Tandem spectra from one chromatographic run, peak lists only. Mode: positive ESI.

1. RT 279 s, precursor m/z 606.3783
89.055  442;
121.064  305;
133.084  999;
144.074  311;
166.089  369;
177.111  639;
188.101  253;
210.114  264;
232.129  356;
247.204  274;
254.145  344;
291.231  670;
407.206  251;
451.230  506;
543.313  283;
603.347  431;
603.410  252;
603.847  353

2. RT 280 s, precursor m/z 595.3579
85.097  11;
89.055  35;
133.083  60;
155.098  26;
165.088  16;
177.111  48;
199.124  28;
221.138  17;
232.129  11;
243.150  14;
247.206  11;
291.234  19;
584.363  20;
584.866  15;
592.347  36;
592.877  72;
593.377  52;
595.356  999

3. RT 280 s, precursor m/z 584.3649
89.055  656;
133.084  999;
144.074  215;
166.087  211;
177.112  483;
188.104  313;
210.116  242;
221.136  205;
232.129  248;
247.207  250;
254.142  199;
291.235  217;
407.202  209;
451.228  231;
495.256  172;
581.332  921;
581.833  207;
582.337  463

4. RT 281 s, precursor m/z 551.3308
89.056  42;
121.060  21;
133.083  84;
155.098  20;
166.090  17;
177.110  44;
199.125  21;
221.135  15;
227.202  41;
247.205  18;
291.230  17;
451.232  15;
540.844  14;
548.323  37;
548.383  24;
548.825  27;
549.349  32;
551.330  999

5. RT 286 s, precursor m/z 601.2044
85.096  7;
89.056  14;
133.084  16;
166.092  9;
177.111  19;
233.076  43;
234.077  11;
243.154  7;
365.135  14;
381.092  52;
382.096  12;
479.165  19;
583.444  15;
584.440  11;
597.391  17;
598.396  13;
599.402  8;
601.205  999

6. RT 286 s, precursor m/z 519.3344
133.084  11;
177.110  17;
517.372  999;
519.333  422

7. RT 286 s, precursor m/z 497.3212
85.096  30;
89.056  75;
99.112  17;
133.083  100;
134.087  8;
155.096  15;
166.087  15;
177.110  39;
301.282  15;
327.208  23;
464.340  8;
486.325  12;
486.833  9;
494.305  21;
494.814  21;
495.313  25;
495.382  41;
497.320  999

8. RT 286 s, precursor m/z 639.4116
85.096  12;
89.056  7;
117.088  7;
133.084  28;
146.093  9;
166.088  7;
221.138  11;
334.180  10;
337.113  8;
341.266  13;
365.134  10;
443.355  20;
459.280  8;
461.362  8;
561.391  16;
636.435  25;
637.396  24;
639.409  999

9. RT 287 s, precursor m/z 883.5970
879.649  17;
880.646  11;
881.561  8;
883.595  999

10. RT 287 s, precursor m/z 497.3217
85.096  24;
89.055  65;
99.113  9;
113.129  8;
124.076  9;
133.084  64;
144.076  8;
166.088  20;
177.111  45;
199.124  13;
221.137  9;
327.201  17;
486.327  14;
494.311  22;
494.818  23;
495.316  10;
495.393  25;
497.321  999

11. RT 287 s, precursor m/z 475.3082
89.055  26;
99.112  11;
133.083  37;
177.112  21;
472.299  16;
472.800  12;
473.346  999;
475.307  608

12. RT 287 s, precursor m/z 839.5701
835.610  14;
836.621  9;
837.548  19;
839.570  999

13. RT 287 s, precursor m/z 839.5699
835.618  15;
836.617  16;
837.550  8;
839.569  999

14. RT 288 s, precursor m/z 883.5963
879.647  15;
880.646  12;
881.581  5;
883.594  999

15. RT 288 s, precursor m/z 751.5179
749.497  8;
751.517  999

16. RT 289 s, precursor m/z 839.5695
835.619  16;
836.620  6;
837.550  7;
839.570  999

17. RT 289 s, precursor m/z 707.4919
705.478  9;
707.491  999

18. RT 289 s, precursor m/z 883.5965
133.082  6;
177.110  5;
879.642  22;
880.649  13;
883.596  999

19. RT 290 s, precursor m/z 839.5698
835.614  15;
836.620  10;
837.550  5;
839.570  999

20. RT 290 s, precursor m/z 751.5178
751.518  999

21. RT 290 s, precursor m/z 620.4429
540.007  41;
620.443  999

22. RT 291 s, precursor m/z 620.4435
540.005  32;
620.443  999

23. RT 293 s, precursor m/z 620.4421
540.005  38;
620.443  999

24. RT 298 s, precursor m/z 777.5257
89.058  16;
263.239  12;
283.265  28;
321.240  18;
333.106  14;
355.283  811;
356.284  197;
389.173  30;
390.175  18;
399.310  13;
435.343  11;
445.234  999;
445.328  14;
446.236  205;
447.243  43;
774.462  14;
774.957  13;
775.472  102

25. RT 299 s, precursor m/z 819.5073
133.086  10;
207.788  7;
255.232  7;
283.269  13;
352.328  8;
399.252  10;
399.309  63;
400.317  30;
445.248  14;
477.338  10;
503.217  7;
503.316  8;
591.293  7;
622.532  10;
748.817  7;
816.496  8;
817.508  9;
819.507  999

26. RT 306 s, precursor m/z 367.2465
113.135  12;
177.001  10;
186.968  12;
201.146  11;
223.131  14;
237.182  21;
303.144  11;
311.139  10;
344.169  21;
350.302  12;
365.072  19;
365.136  999;
365.240  14;
365.265  18;
367.246  963

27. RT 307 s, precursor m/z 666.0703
89.056  36;
133.087  48;
144.075  39;
155.096  26;
168.100  28;
199.091  25;
210.116  43;
283.264  113;
287.149  24;
311.296  72;
312.300  29;
351.247  35;
365.151  25;
377.216  37;
663.461  152;
664.420  125;
664.469  92;
666.070  999

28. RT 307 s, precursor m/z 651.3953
133.084  85;
144.078  39;
177.112  99;
188.100  72;
283.265  223;
284.265  73;
311.296  45;
337.106  325;
338.106  115;
427.265  28;
575.415  35;
647.469  45;
648.435  99;
648.468  150;
649.396  44;
649.449  88;
649.739  78;
651.396  999

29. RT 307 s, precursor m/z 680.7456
89.057  107;
133.081  172;
282.756  62;
283.264  240;
337.105  668;
338.105  131;
353.198  62;
365.137  902;
366.134  215;
369.295  82;
555.201  59;
557.401  69;
677.379  191;
677.481  999;
678.362  140;
678.404  98;
678.486  699;
680.744  679

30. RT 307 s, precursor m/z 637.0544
89.056  98;
144.077  35;
146.090  38;
166.087  34;
177.108  65;
232.125  41;
283.262  270;
284.276  69;
311.297  49;
337.104  93;
633.452  470;
634.456  378;
634.884  77;
635.073  66;
635.368  77;
635.419  108;
635.460  112;
637.050  999

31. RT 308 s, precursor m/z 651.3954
133.081  86;
144.073  71;
155.104  55;
177.107  49;
188.105  53;
283.260  301;
284.277  72;
337.106  879;
338.105  249;
355.280  69;
377.198  58;
647.453  188;
648.101  52;
648.471  806;
649.339  114;
649.462  301;
649.738  92;
651.393  999

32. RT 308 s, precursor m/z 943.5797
133.083  129;
219.109  44;
221.137  90;
283.262  175;
284.266  58;
311.293  103;
351.248  56;
477.349  63;
489.307  63;
911.079  63;
940.942  54;
941.079  85;
941.118  112;
941.558  497;
941.823  186;
941.925  44;
942.063  466;
943.575  999

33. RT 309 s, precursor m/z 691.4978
89.052  19;
146.088  12;
154.081  17;
159.017  11;
189.176  11;
233.224  11;
280.838  11;
337.106  16;
338.222  13;
365.148  19;
391.272  11;
462.293  13;
510.430  18;
571.786  13;
688.465  26;
689.417  63;
689.750  25;
691.494  999

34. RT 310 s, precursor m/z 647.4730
205.162  9;
209.220  10;
251.119  9;
267.172  9;
291.281  10;
335.174  10;
337.107  116;
338.847  10;
427.114  10;
517.510  15;
629.447  10;
631.491  14;
644.393  12;
644.442  15;
645.426  43;
645.716  14;
645.941  9;
647.469  999

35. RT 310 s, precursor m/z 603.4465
145.086  9;
178.112  10;
197.012  9;
254.173  13;
260.185  9;
279.826  9;
283.261  10;
329.245  12;
340.689  9;
365.137  25;
453.337  9;
578.702  13;
600.345  12;
600.417  23;
601.372  19;
601.411  33;
601.864  14;
603.445  999

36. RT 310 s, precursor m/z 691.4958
133.084  24;
154.080  17;
177.113  22;
191.183  18;
309.275  15;
311.298  32;
312.297  17;
337.102  34;
353.907  17;
365.125  23;
510.409  41;
687.996  29;
688.387  17;
688.465  25;
688.534  17;
689.446  42;
689.915  19;
691.495  999

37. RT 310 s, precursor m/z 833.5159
171.135  99;
172.143  31;
227.200  69;
283.261  55;
329.233  42;
365.138  142;
492.331  48;
493.326  58;
829.512  45;
830.005  52;
830.472  40;
830.534  44;
830.603  33;
831.043  66;
831.180  40;
831.496  725;
832.001  864;
833.516  999

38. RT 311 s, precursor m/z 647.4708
123.077  11;
149.106  14;
173.078  16;
232.133  12;
279.220  12;
325.220  16;
337.102  144;
338.104  28;
351.214  15;
565.319  16;
641.165  14;
644.047  13;
644.373  14;
644.442  23;
645.402  74;
645.524  17;
645.724  41;
647.469  999

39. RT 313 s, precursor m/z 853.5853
175.084  12;
177.109  11;
289.149  14;
353.289  13;
365.140  20;
383.313  11;
511.793  11;
593.309  11;
614.578  13;
849.500  15;
849.577  17;
849.616  20;
850.066  12;
850.540  24;
850.638  12;
851.508  28;
851.591  16;
853.585  999

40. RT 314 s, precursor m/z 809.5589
133.084  20;
199.167  9;
311.300  18;
337.112  24;
338.109  10;
383.320  10;
449.304  11;
483.343  15;
495.262  13;
496.272  15;
724.434  10;
805.486  15;
805.561  16;
805.967  10;
806.503  13;
807.010  9;
807.493  21;
809.557  999

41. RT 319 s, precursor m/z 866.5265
89.055  24;
133.084  32;
144.078  31;
166.090  43;
188.104  39;
221.140  23;
283.264  135;
284.332  23;
311.296  273;
312.298  59;
844.523  26;
862.531  67;
863.046  79;
863.544  96;
864.021  35;
864.537  155;
864.878  125;
866.525  999

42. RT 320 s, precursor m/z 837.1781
89.055  14;
133.083  27;
144.074  22;
166.089  18;
177.113  24;
261.130  28;
283.265  15;
311.294  162;
312.301  49;
343.248  18;
365.259  16;
601.310  40;
833.563  15;
834.215  21;
834.837  14;
835.190  132;
835.525  161;
837.177  999

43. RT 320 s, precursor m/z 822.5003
89.055  25;
133.084  29;
177.109  31;
188.102  22;
283.261  15;
311.295  172;
312.297  49;
343.250  19;
369.301  14;
800.494  18;
815.510  18;
818.506  18;
819.024  22;
819.526  25;
819.580  13;
820.514  124;
820.849  214;
822.501  999

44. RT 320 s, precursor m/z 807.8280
133.083  26;
166.087  18;
177.111  18;
188.101  17;
210.114  22;
221.139  15;
254.139  13;
311.295  187;
312.297  34;
800.501  12;
803.511  102;
804.190  10;
804.516  194;
804.857  14;
805.523  69;
805.839  133;
806.173  143;
807.824  999

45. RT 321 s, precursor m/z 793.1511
89.056  22;
133.084  16;
144.074  10;
166.088  10;
177.110  27;
188.101  18;
221.139  10;
232.128  14;
254.142  13;
311.296  154;
312.300  34;
786.157  10;
789.842  13;
790.173  11;
790.525  8;
791.164  144;
791.499  171;
793.151  999

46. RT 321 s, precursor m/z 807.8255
133.084  64;
144.074  28;
166.089  44;
177.112  29;
221.140  26;
311.296  310;
312.298  58;
369.297  25;
387.273  26;
778.129  24;
778.161  24;
803.510  100;
804.513  225;
805.012  76;
805.523  70;
805.842  119;
806.173  178;
807.826  999

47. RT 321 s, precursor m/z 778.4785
89.055  29;
133.082  32;
144.075  24;
177.111  31;
188.104  16;
210.115  9;
221.135  12;
311.294  179;
312.300  30;
770.815  12;
771.144  14;
774.485  9;
774.993  10;
775.178  12;
775.483  12;
776.487  158;
776.821  175;
778.475  999

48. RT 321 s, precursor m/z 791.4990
89.056  50;
133.083  139;
144.073  60;
166.088  60;
177.109  75;
188.105  57;
210.118  52;
265.167  50;
276.155  71;
311.295  999;
312.297  235;
771.146  76;
785.825  50;
788.500  52;
789.447  60;
789.504  115;
789.843  96;
791.501  629

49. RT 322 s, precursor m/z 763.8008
89.056  20;
133.085  29;
144.075  12;
166.089  13;
177.111  26;
188.105  12;
210.115  12;
221.135  10;
254.144  10;
265.161  10;
311.296  166;
312.299  36;
756.475  12;
760.497  23;
761.495  11;
761.812  130;
762.146  153;
763.799  999

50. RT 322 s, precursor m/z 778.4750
89.055  14;
133.083  34;
144.077  17;
166.089  38;
177.113  41;
188.102  13;
221.135  13;
311.296  230;
312.297  47;
343.248  14;
421.239  13;
763.469  10;
763.803  13;
775.166  10;
775.510  19;
776.491  90;
776.823  146;
778.475  999

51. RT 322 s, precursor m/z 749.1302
89.055  26;
133.083  32;
144.075  11;
166.089  17;
177.108  25;
188.105  18;
221.139  14;
232.130  13;
254.147  10;
311.295  231;
312.299  55;
343.250  13;
377.212  10;
741.797  10;
745.422  10;
747.136  108;
747.471  115;
749.123  999

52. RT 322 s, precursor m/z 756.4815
89.055  113;
133.083  171;
144.075  40;
166.088  38;
177.111  124;
188.100  49;
221.139  72;
232.127  43;
243.153  36;
265.166  58;
276.154  38;
311.295  999;
312.297  206;
753.105  39;
753.443  49;
754.117  72;
754.444  108;
754.778  67

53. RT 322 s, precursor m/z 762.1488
89.056  102;
117.085  76;
133.084  304;
144.074  73;
166.089  65;
177.112  178;
188.103  99;
221.138  62;
276.154  124;
311.295  999;
312.299  290;
343.249  86;
756.137  49;
759.484  222;
760.488  332;
762.148  676

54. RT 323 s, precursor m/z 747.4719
89.056  101;
133.082  165;
144.075  98;
166.088  106;
177.111  137;
188.107  75;
210.115  98;
221.135  87;
232.131  60;
265.165  47;
311.295  999;
312.299  249;
365.259  55;
377.216  75;
741.472  63;
745.480  49;
745.823  74;
747.473  606

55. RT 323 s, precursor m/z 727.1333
89.055  168;
133.084  203;
144.074  54;
166.089  48;
177.111  128;
188.101  73;
210.114  56;
221.137  62;
232.129  46;
254.142  43;
265.164  42;
311.295  999;
312.298  206;
343.247  57;
365.259  63;
724.763  91;
725.095  74;
725.443  47

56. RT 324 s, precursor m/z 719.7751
89.056  16;
133.083  31;
144.075  13;
166.088  12;
177.111  27;
188.103  14;
210.116  17;
221.139  16;
232.130  14;
254.143  13;
276.155  9;
311.295  169;
312.299  41;
712.449  12;
716.464  13;
717.786  117;
718.119  144;
719.773  999

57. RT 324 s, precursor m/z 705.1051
89.055  32;
124.078  9;
133.084  46;
144.074  18;
146.091  8;
166.090  14;
177.110  28;
188.101  25;
210.117  8;
221.138  11;
232.129  9;
254.143  10;
311.295  276;
312.298  49;
313.301  12;
703.112  88;
703.446  91;
705.097  999

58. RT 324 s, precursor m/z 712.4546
89.055  123;
124.078  63;
133.082  191;
144.074  62;
155.097  53;
166.089  68;
177.111  194;
188.103  48;
210.115  60;
221.141  70;
232.131  50;
311.295  999;
312.299  217;
708.755  41;
709.421  41;
710.086  81;
710.418  107;
710.757  58

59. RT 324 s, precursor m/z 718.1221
89.056  114;
133.083  204;
144.073  62;
166.088  56;
177.112  165;
188.101  99;
210.118  77;
221.141  55;
232.127  53;
254.146  58;
283.262  69;
311.295  999;
312.298  204;
377.209  53;
715.503  54;
716.135  57;
716.462  508;
718.122  476

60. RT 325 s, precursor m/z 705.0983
89.056  17;
133.083  38;
144.076  13;
166.088  12;
177.111  30;
188.101  19;
199.122  13;
210.116  10;
221.136  10;
232.129  12;
254.143  11;
311.295  181;
312.297  39;
697.435  15;
697.769  13;
703.112  121;
703.447  136;
705.098  999

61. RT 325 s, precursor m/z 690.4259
89.056  16;
133.083  34;
144.075  11;
146.091  7;
166.089  17;
177.111  23;
188.103  13;
210.117  17;
221.137  14;
232.128  13;
254.142  9;
311.296  223;
312.299  44;
343.248  10;
682.760  7;
688.435  85;
688.771  71;
690.422  999

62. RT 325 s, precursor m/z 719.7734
89.056  32;
124.079  18;
133.084  48;
177.114  21;
199.124  21;
221.143  23;
311.294  162;
312.297  43;
690.423  25;
701.405  17;
702.069  19;
716.461  999;
716.962  755;
717.465  427;
717.785  102;
717.966  114;
718.121  94;
719.774  767

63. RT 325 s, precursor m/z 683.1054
89.056  144;
102.064  62;
133.083  242;
144.075  45;
146.092  35;
155.099  67;
166.088  59;
177.111  145;
199.123  48;
210.116  53;
221.137  73;
243.151  42;
311.295  999;
312.300  240;
313.304  47;
365.258  38;
680.734  65;
681.067  61

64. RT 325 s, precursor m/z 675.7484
89.056  32;
133.083  34;
144.075  13;
166.091  15;
177.111  41;
188.102  14;
221.137  14;
232.130  14;
311.295  176;
312.299  40;
668.083  11;
668.421  14;
672.435  38;
672.936  26;
673.436  28;
673.759  97;
674.094  93;
675.747  999

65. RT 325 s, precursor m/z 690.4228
89.056  34;
133.083  49;
144.074  16;
166.089  13;
177.110  24;
188.103  16;
210.115  15;
221.140  15;
311.295  189;
312.298  36;
343.251  13;
365.261  11;
675.413  11;
683.097  11;
687.455  20;
688.433  115;
688.773  72;
690.422  999

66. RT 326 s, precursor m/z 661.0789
89.055  31;
133.083  39;
144.075  17;
155.098  10;
166.089  24;
177.111  35;
188.101  19;
210.114  19;
221.138  16;
232.129  13;
254.142  13;
276.153  9;
311.296  248;
312.298  73;
653.409  12;
659.086  71;
659.417  54;
661.071  999

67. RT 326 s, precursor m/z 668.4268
89.054  152;
124.078  60;
133.084  247;
155.097  43;
166.089  87;
177.111  181;
188.102  90;
210.115  51;
221.137  104;
232.129  48;
311.294  999;
312.299  240;
343.244  44;
377.218  57;
665.393  54;
666.061  59;
666.406  66;
666.734  55

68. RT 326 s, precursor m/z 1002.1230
89.057  8;
133.082  8;
177.112  9;
188.104  7;
311.296  116;
312.298  24;
968.619  7;
969.106  6;
969.137  6;
969.630  6;
990.633  7;
999.139  81;
999.642  84;
1000.142  81;
1002.123  999

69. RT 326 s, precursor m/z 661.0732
89.055  40;
133.085  54;
144.075  21;
166.089  21;
177.111  38;
188.101  45;
199.126  16;
210.117  22;
221.137  24;
232.128  26;
254.143  20;
276.153  13;
311.295  229;
312.297  39;
658.910  12;
659.083  86;
659.420  105;
661.072  999

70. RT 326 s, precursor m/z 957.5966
89.054  8;
133.084  16;
166.087  6;
177.111  8;
221.136  6;
311.295  87;
312.299  22;
955.118  73;
955.620  84;
957.595  999

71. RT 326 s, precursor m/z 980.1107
133.084  9;
177.110  11;
188.104  6;
311.295  77;
312.299  17;
946.600  7;
947.103  9;
957.595  6;
976.567  6;
977.131  79;
977.634  66;
978.134  49;
980.110  999

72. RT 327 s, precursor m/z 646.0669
89.055  43;
124.077  25;
133.083  82;
144.075  18;
166.089  20;
177.112  50;
188.102  43;
210.117  17;
232.129  21;
254.146  30;
276.162  24;
311.295  358;
312.300  91;
333.188  16;
377.215  17;
643.456  16;
644.408  55;
646.061  999

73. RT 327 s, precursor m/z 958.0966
133.084  11;
166.089  9;
177.113  8;
188.103  7;
311.295  102;
312.298  20;
924.588  9;
925.087  6;
925.592  7;
955.116  68;
955.621  87;
956.121  37;
958.097  999

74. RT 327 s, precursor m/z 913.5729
89.055  10;
133.084  20;
166.089  6;
177.112  11;
210.113  5;
221.138  5;
311.295  111;
312.299  27;
911.091  73;
911.593  70;
913.569  999

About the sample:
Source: Homo sapiens
Acquired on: maXis
Study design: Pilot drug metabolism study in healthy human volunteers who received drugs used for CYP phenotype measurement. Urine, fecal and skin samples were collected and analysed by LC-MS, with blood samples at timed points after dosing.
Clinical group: healthy
Material: skin
Dataset: DrugMetabolism
Tags: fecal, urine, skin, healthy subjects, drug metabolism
